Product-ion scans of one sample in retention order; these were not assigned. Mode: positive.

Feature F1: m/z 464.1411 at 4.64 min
strong (>30%): 447.1502
medium (5-30%): 446.3824 432.3891 419.2144 401.2026
weak (<5%): 448.0315 435.7990 429.4279 428.5102 420.3303 411.2604 406.1702 405.1297 401.8192 387.0600 383.2763 334.2366 197.0633

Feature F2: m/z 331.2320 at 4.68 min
strong (>30%): 185.0561
medium (5-30%): 256.1396 199.0820 187.0702
weak (<5%): 313.2885 299.2432 271.2071 254.9641 253.0376 116.1416 110.1304

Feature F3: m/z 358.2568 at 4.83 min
strong (>30%): 313.1867 299.1876 179.0778 155.1035 137.0662
medium (5-30%): 341.1905 340.1989 326.2364 295.3150 281.2233 246.2118 245.2586 242.2473 215.1670 197.0807 161.1082 145.0810 115.0802 95.0924 84.9782
weak (<5%): 312.3215 144.0818

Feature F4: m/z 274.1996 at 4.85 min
strong (>30%): 257.1305 229.0661
medium (5-30%): 256.0515 242.1383 211.1500 173.2108 142.1825 128.1370
weak (<5%): 239.1436 232.0809 231.1254 216.2101 215.2270 214.1296 203.1068 199.1675 197.0449 196.1914 190.1637 147.1383 137.0943 99.0715

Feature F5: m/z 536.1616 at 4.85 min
strong (>30%): 415.0340 299.0600 281.0495 149.0439
medium (5-30%): 359.0262 344.9741 341.0159 239.0932 223.0619 221.0830 167.0543
weak (<5%): 503.1021 355.0658 326.9633 297.0797 283.0288 225.0414 147.0648

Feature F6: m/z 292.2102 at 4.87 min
strong (>30%): 274.1777 264.1940 262.0728 160.0304 159.0266 113.0589
medium (5-30%): 195.8555 178.0780 164.1049 97.0451

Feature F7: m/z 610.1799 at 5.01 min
strong (>30%): 355.0676
medium (5-30%): 418.9931 415.0340 400.9816 299.0601 285.0079 281.0493 239.0931 221.0828 149.0439
weak (<5%): 489.0549 425.3261 373.0781 344.9738 326.9636 268.9760 266.9969 225.0416 184.0718 167.0542

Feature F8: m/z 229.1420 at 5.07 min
strong (>30%): 212.0714 211.0944 197.0762
medium (5-30%): 223.9427 199.1444 194.1617 193.1657 187.0708 183.1642 176.1896 173.0301 171.0152 169.0739 157.0583 155.1531 144.0684 135.1136
weak (<5%): 201.1327 158.9950 154.0771 123.0837 105.0459

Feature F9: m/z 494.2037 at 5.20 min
strong (>30%): 476.4261 449.1330 431.2361
medium (5-30%): 477.2739 475.5234 466.5208 462.1208 458.1963 443.4442 420.1924 413.2909 397.2850 391.1617 385.2255 375.2020 373.1708 364.1608 276.3447 263.1736 223.2308 199.1366 113.0300

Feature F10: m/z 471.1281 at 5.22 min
strong (>30%): 453.3068 439.2516 426.3216 395.1880
medium (5-30%): 454.4319 435.2411 433.2568 420.8690 411.2283 408.1978 383.0821 367.3494 364.8630 359.2076 325.1909 319.0636 315.2023 311.1730 283.2422 276.0901 237.0887 232.1585

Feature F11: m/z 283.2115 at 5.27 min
strong (>30%): 283.2114 199.1429
medium (5-30%): 130.0856
weak (<5%): 265.2134

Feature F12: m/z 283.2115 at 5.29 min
strong (>30%): 265.1459 199.1150
medium (5-30%): 266.2138 247.1798 223.2226
weak (<5%): 251.2586 241.1656 238.1322 237.1834 219.2352 207.2343 199.9257 196.2183 187.1236 185.1488 177.1578 165.1405 157.1127 141.0457 133.0720 130.1071 109.1506

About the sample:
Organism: Mus musculus
Mass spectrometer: LTQ Orbitrap Velos Pro
Sample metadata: method: lipidomics LC-MS/MS positive mode, LTQ Orbitrap Velos Pro; time: 7 days; material: lung
Title: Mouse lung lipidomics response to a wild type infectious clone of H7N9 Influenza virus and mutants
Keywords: omics, lipidomics, H7N9
